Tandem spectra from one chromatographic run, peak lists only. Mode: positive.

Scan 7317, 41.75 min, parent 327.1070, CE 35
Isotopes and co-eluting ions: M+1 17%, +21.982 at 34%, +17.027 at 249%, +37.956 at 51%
mz = { 309.0803, 165.0265, 270.2498, 137.0670, 269.2167, 233.0693, 250.9907, 215.0573, 183.0170, 229.0899 };
i = { 100, 92, 65, 36, 28, 21, 18, 16, 16, 15 };

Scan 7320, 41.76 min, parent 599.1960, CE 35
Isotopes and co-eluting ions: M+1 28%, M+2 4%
mz = { 563.2549, 581.1509, 461.2064, 527.3011, 545.2325, 479.1193, 485.1551, 515.1432, 477.2061, 431.3567 };
i = { 100, 93, 25, 15, 12, 11, 7, 5, 3, 3 };

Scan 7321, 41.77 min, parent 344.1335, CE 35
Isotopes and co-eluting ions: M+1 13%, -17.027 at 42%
mz = { 326.7477, 164.9675, 325.9235, 162.9865 };
i = { 100, 25, 17, 2 };

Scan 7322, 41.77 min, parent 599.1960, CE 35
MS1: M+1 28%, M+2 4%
mz = { 581.0958, 563.2006, 461.1516, 564.2753, 582.1877, 479.0994, 527.2144, 545.1447, 485.2548, 477.2741 };
i = { 100, 94, 19, 13, 12, 9, 9, 7, 4, 4 };

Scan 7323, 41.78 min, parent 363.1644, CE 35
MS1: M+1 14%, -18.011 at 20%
mz = { 345.2818, 335.1624, 344.3995, 317.1941, 127.0847, 333.7130, 261.1758, 319.2945, 321.1281, 291.0605 };
i = { 100, 49, 47, 38, 37, 30, 30, 27, 26, 22 };

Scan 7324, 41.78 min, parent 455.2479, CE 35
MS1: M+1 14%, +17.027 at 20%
mz = { 437.1729, 411.3262, 293.2485, 419.1273, 322.9883, 436.2889, 409.2770, 291.2691, 351.2832, 289.2330 };
i = { 100, 34, 29, 18, 15, 15, 13, 13, 12, 11 };

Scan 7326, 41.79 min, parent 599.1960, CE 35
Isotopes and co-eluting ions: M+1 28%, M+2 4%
mz = { 563.2083, 581.1611, 461.2607, 527.1887, 545.3144, 479.1706, 485.2524, 515.0793, 477.3805, 431.2610 };
i = { 100, 83, 22, 11, 11, 9, 6, 4, 3, 2 };

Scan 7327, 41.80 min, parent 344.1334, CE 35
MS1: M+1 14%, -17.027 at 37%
mz = { 326.7762, 165.0469, 325.8838, 163.0046 };
i = { 100, 27, 19, 2 };

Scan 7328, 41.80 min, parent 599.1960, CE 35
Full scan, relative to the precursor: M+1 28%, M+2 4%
mz = { 581.1454, 563.2045, 461.1496, 479.0823, 545.1636, 582.2397, 527.2198, 564.2247, 515.1978, 485.2473 };
i = { 100, 97, 16, 8, 8, 7, 7, 5, 5, 3 };

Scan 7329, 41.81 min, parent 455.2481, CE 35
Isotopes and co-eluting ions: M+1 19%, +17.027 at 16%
mz = { 437.2350, 411.2868, 291.2488, 322.9729, 191.2354, 207.1768, 409.2729, 419.2342, 189.1609, 292.7661 };
i = { 100, 26, 24, 22, 16, 16, 13, 13, 12, 12 };

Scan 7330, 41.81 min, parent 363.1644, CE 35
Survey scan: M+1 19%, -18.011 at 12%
mz = { 345.2656, 303.2592, 344.2367, 354.1328, 335.2617, 317.3833, 271.0997, 319.2490, 261.0764, 187.0237 };
i = { 100, 32, 30, 23, 20, 20, 20, 19, 19, 16 };

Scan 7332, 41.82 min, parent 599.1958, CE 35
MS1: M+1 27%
mz = { 563.1953, 581.0978, 461.1473, 545.2299, 527.1697, 479.0683, 485.2722, 515.2152, 431.1790 };
i = { 100, 72, 23, 12, 11, 10, 6, 5, 3 };

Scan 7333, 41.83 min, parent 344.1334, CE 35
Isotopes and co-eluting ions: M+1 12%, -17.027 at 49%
mz = { 326.7541, 165.0551, 163.0145 };
i = { 100, 27, 3 };

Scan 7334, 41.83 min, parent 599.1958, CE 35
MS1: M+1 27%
mz = { 581.1273, 563.1967, 461.1165, 545.1833, 479.0414, 582.1296, 564.2020, 527.1558, 515.0784, 485.1728 };
i = { 100, 92, 18, 9, 9, 8, 7, 7, 4, 3 };

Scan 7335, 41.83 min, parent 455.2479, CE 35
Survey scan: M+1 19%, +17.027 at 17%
mz = { 437.2192, 293.2342, 419.1536, 207.1254, 411.2749, 436.2256, 291.1995, 160.8652, 323.0580, 446.2978 };
i = { 100, 34, 20, 20, 18, 17, 13, 13, 13, 11 };

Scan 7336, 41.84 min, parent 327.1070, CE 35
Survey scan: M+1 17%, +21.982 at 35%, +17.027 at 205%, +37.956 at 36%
mz = { 270.2530, 309.2269, 164.9736, 269.2832, 281.1016, 299.1475, 233.0170, 215.0218, 136.9708, 296.3206 };
i = { 100, 90, 62, 33, 25, 24, 22, 16, 15, 14 };

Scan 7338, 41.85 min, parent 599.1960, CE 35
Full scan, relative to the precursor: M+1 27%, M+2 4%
mz = { 563.1752, 581.1430, 461.1348, 527.2295, 479.0851, 545.2409, 515.1263, 485.2802 };
i = { 100, 82, 18, 12, 12, 11, 4, 4 };

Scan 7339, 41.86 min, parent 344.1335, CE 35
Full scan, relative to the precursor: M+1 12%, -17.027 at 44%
mz = { 326.7441, 165.0463, 326.0312, 325.2291, 162.9781 };
i = { 100, 25, 8, 7, 5 };

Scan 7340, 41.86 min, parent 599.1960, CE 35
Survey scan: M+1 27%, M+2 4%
mz = { 581.0871, 563.1736, 461.1775, 479.1246, 582.2482, 527.1080, 545.1608, 564.2408, 515.0982, 485.1316 };
i = { 100, 99, 19, 10, 8, 8, 8, 7, 4, 3 };

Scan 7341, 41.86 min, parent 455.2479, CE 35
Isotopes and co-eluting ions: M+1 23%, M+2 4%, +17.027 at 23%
mz = { 437.2098, 293.0970, 322.8685, 207.1293, 411.2394, 160.9237, 419.1606, 189.1926, 289.2336, 191.0761 };
i = { 100, 56, 26, 26, 26, 22, 20, 17, 12, 12 };

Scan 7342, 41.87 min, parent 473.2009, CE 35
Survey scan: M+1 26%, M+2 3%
mz = { 207.1038, 455.1770, 429.1521, 454.4481, 320.9822, 387.1544, 437.1841, 248.9829, 225.0746, 260.9379 };
i = { 100, 53, 50, 37, 29, 18, 17, 16, 12, 12 };

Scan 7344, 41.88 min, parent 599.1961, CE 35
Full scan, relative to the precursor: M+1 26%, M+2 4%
mz = { 563.1657, 581.1420, 461.1184, 527.1943, 545.1552, 479.2272, 485.2755, 515.0340, 431.1819, 419.1310 };
i = { 100, 79, 20, 14, 10, 8, 6, 4, 4, 2 };

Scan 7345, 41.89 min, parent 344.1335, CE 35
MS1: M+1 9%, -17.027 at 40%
mz = { 326.7834, 164.9609, 325.7120, 162.9070 };
i = { 100, 29, 13, 3 };

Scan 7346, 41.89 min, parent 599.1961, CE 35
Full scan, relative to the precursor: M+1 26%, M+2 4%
mz = { 581.1302, 563.2371, 461.1631, 527.1446, 564.2801, 479.0430, 545.2697, 582.3443, 515.2029, 485.1724 };
i = { 100, 96, 17, 9, 9, 8, 7, 5, 4, 3 };

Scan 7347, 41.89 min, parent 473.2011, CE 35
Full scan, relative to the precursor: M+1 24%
mz = { 207.0487, 455.0262, 429.1800, 320.9312, 454.0396, 437.3159, 248.9709, 387.0737, 260.9992, 149.1122 };
i = { 100, 50, 35, 23, 15, 14, 13, 11, 10, 10 };

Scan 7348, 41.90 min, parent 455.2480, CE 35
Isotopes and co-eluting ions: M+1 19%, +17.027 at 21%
mz = { 437.1014, 293.1392, 411.2727, 322.9462, 207.0800, 161.0472, 179.0681, 419.1593, 305.1336, 290.7646 };
i = { 100, 91, 30, 26, 24, 14, 13, 12, 12, 11 };

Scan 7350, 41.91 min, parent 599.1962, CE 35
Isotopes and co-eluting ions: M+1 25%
mz = { 563.1936, 581.1796, 461.2057, 527.2307, 545.1795, 479.1078, 485.1863, 515.1523 };
i = { 100, 83, 20, 11, 10, 8, 6, 6 };

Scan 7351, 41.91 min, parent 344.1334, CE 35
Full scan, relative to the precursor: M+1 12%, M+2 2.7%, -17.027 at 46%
mz = { 326.6859, 165.0028, 162.9691 };
i = { 100, 26, 4 };

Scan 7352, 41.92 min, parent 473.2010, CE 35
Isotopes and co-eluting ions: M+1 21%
mz = { 207.0519, 454.8681, 429.1932, 320.9482, 249.0114, 224.8671, 437.1723, 189.0639, 387.1887, 149.0735 };
i = { 100, 73, 36, 20, 14, 12, 11, 9, 9, 8 };

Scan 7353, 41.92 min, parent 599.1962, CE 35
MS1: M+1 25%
mz = { 581.1409, 563.1735, 564.2374, 461.1593, 582.1498, 527.1266, 545.2077, 479.1356, 485.1581, 515.0784 };
i = { 100, 90, 15, 14, 11, 8, 7, 7, 4, 3 };

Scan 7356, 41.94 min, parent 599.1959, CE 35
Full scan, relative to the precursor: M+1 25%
mz = { 563.2586, 581.1299, 461.2283, 527.1948, 479.1498, 545.2094, 485.1923, 515.2207, 419.1714 };
i = { 100, 79, 20, 10, 8, 8, 5, 5, 3 };

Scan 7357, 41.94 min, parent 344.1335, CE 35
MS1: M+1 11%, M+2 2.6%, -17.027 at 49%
mz = { 326.7482, 164.9730, 325.6614, 163.0576 };
i = { 100, 30, 14, 3 };

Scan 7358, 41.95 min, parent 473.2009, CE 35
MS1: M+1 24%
mz = { 207.0640, 455.0739, 429.2257, 454.1862, 248.9845, 320.9836, 189.1326, 230.8858, 387.1549, 148.9809 };
i = { 100, 55, 31, 23, 18, 15, 13, 11, 11, 11 };

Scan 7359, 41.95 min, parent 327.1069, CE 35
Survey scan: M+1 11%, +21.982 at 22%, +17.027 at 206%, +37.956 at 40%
mz = { 270.1756, 309.1552, 269.1448, 233.0979, 165.0000, 215.0468, 251.0430, 299.2596, 281.1341, 268.3211 };
i = { 100, 72, 40, 38, 30, 25, 18, 18, 14, 12 };

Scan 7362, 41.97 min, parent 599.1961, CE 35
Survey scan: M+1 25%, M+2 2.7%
mz = { 563.2014, 581.1685, 461.1641, 527.1589, 545.1506, 479.0179, 515.1017, 485.2327, 419.1556, 477.3452 };
i = { 100, 84, 18, 13, 12, 9, 5, 5, 3, 2 };

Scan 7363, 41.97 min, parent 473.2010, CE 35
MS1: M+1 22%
mz = { 207.0676, 454.9597, 429.2290, 249.0404, 437.1826, 149.0739, 189.1957, 321.0828, 387.0793, 231.0098 };
i = { 100, 52, 20, 13, 12, 11, 10, 9, 9, 9 };

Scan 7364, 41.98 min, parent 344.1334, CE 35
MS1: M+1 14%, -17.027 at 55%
mz = { 326.8579, 164.9745, 325.8844, 163.0557 };
i = { 100, 31, 20, 3 };

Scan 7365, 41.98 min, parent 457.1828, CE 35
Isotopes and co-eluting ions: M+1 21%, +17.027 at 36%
mz = { 295.0819, 205.1497, 325.0848, 439.3407, 367.1169, 307.2545, 277.0827, 144.0252, 187.0442, 337.1828 };
i = { 100, 59, 18, 17, 10, 9, 9, 7, 7, 5 };

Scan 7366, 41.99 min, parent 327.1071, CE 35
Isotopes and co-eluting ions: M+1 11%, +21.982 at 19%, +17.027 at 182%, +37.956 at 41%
mz = { 270.2324, 309.0966, 269.1849, 233.0909, 251.0630, 164.9706, 214.9697, 281.3080, 299.2742, 295.1183 };
i = { 100, 99, 48, 44, 31, 26, 24, 22, 17, 16 };

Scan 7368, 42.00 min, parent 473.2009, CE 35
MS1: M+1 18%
mz = { 207.0684, 454.8914, 429.1171, 320.9604, 248.8644, 189.2357, 149.0383, 225.1017, 230.9435, 437.1893 };
i = { 100, 62, 24, 13, 12, 10, 10, 9, 9, 8 };

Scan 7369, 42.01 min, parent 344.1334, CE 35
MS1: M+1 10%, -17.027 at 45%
mz = { 326.6902, 165.0292, 325.2600, 162.9628 };
i = { 100, 24, 4, 3 };

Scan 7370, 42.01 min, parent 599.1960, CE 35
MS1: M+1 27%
mz = { 563.1540, 581.1539, 461.2189, 527.1406, 479.0495, 580.5114, 545.3185, 485.2541, 515.1753, 477.1732 };
i = { 100, 82, 22, 10, 10, 9, 8, 5, 4, 4 };

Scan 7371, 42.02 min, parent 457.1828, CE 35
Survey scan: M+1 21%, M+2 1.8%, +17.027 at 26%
mz = { 295.0878, 205.0790, 325.0648, 439.1534, 367.2303, 187.0931, 277.2587, 307.2560, 144.0051, 337.1765 };
i = { 100, 54, 19, 17, 10, 10, 9, 8, 5, 5 };

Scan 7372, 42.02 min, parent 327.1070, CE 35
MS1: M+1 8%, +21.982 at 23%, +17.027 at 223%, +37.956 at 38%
mz = { 270.1965, 309.3237, 281.2191, 233.1487, 251.0198, 295.1842, 165.0779, 215.0429, 299.2745, 269.2937 };
i = { 100, 74, 37, 33, 32, 29, 28, 25, 23, 23 };

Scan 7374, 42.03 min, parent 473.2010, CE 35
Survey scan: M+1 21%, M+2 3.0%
mz = { 207.1617, 455.1907, 454.5407, 248.8577, 429.4258, 437.0909, 189.1172, 320.8907, 149.1016, 231.0287 };
i = { 100, 30, 24, 16, 13, 12, 10, 8, 8, 8 };

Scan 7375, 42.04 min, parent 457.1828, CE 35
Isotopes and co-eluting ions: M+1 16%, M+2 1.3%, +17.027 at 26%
mz = { 295.1039, 205.0549, 439.1344, 325.1621, 367.1699, 187.0096, 307.1136, 277.2150, 337.2023, 144.1002 };
i = { 100, 59, 19, 17, 11, 9, 9, 8, 5, 4 };

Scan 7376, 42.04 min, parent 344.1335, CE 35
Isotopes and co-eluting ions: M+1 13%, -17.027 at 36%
mz = { 326.8846, 164.9997, 326.2005, 315.3270, 222.9956, 316.2432 };
i = { 100, 27, 16, 7, 2, 2 };

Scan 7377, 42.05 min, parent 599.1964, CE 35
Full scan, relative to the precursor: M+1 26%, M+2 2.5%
mz = { 563.1711, 581.2076, 461.1906, 527.1407, 479.1178, 580.5931, 545.1841, 477.2624, 485.3083, 515.0707 };
i = { 100, 79, 27, 13, 12, 12, 9, 8, 6, 3 };

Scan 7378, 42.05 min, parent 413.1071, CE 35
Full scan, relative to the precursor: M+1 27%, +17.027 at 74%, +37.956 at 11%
mz = { 395.2827, 394.1805, 351.1777, 377.2636 };
i = { 100, 7, 6, 4 };

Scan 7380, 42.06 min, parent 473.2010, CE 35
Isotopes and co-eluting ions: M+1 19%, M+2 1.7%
mz = { 207.0689, 454.9594, 429.1922, 248.9407, 437.0836, 189.0960, 149.0910, 453.9971, 231.0174, 225.1176 };
i = { 100, 54, 19, 17, 13, 12, 11, 11, 9, 7 };

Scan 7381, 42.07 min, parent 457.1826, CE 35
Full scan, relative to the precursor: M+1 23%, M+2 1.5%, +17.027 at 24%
mz = { 295.1900, 205.0642, 439.1628, 325.0614, 367.2228, 187.0073, 277.2015, 307.3320, 144.0462, 337.2445 };
i = { 100, 60, 17, 17, 12, 8, 8, 7, 5, 5 };

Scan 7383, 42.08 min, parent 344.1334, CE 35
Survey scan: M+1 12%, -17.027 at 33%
mz = { 165.0447, 325.2397, 315.3529, 223.0069, 162.9970, 300.3356, 147.0145, 316.3160, 181.0906, 335.0538 };
i = { 100, 49, 28, 17, 14, 7, 6, 5, 5, 4 };

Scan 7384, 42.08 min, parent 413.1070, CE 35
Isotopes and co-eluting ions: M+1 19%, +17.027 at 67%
mz = { 395.1388, 351.2714, 377.2074 };
i = { 100, 4, 4 };

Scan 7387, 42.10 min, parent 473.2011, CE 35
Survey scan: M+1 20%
mz = { 207.0723, 455.0403, 429.1130, 248.9441, 436.9196, 454.1167, 230.9988, 189.1541, 149.1422, 251.1893 };
i = { 100, 52, 22, 17, 15, 11, 10, 9, 8, 7 };

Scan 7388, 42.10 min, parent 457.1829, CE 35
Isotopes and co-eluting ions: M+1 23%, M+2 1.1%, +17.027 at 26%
mz = { 295.1398, 205.0738, 325.0884, 439.3269, 367.0991, 307.1595, 277.1726, 187.0450, 143.9824, 337.1479 };
i = { 100, 59, 18, 16, 12, 10, 9, 8, 6, 5 };

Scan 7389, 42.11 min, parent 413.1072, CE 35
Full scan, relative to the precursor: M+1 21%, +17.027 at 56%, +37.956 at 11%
mz = { 395.2045, 394.2341, 377.0397, 351.2675, 230.9722 };
i = { 100, 7, 5, 5, 3 };

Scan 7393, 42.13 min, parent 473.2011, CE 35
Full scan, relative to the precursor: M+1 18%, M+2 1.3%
mz = { 207.0966, 455.1017, 429.2548, 454.2166, 249.0377, 189.2100, 149.0256, 437.1478, 225.1365, 251.1194 };
i = { 100, 50, 17, 15, 13, 13, 12, 11, 11, 9 };

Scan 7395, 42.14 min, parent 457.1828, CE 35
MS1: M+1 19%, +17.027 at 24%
mz = { 295.0957, 205.1510, 439.2129, 325.2353, 367.1440, 277.1729, 187.0191, 307.1262, 413.1946, 337.1502 };
i = { 100, 60, 18, 15, 11, 10, 9, 8, 7, 6 };

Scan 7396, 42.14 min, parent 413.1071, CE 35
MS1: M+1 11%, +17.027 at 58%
mz = { 395.2247, 394.4839, 351.2321, 377.2563 };
i = { 100, 12, 6, 5 };

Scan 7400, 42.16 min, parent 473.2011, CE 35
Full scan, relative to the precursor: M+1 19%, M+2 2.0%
mz = { 207.2040, 454.9283, 429.4146, 251.1914, 189.1159, 224.9792, 149.0772, 437.1934, 428.8084, 249.1698 };
i = { 100, 76, 20, 20, 16, 13, 12, 12, 11, 9 };

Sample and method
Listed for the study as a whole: Petroselinum crispum, blank sample
Acquired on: LTQ-FT (Thermo Fisher Scientific)
This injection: treatment: cultivation shelf grown, 15N labeled; cultivar: Paramount; organism: Petroselinum crispum; tissue: shoot
Project: LC-MS analysis of parsley
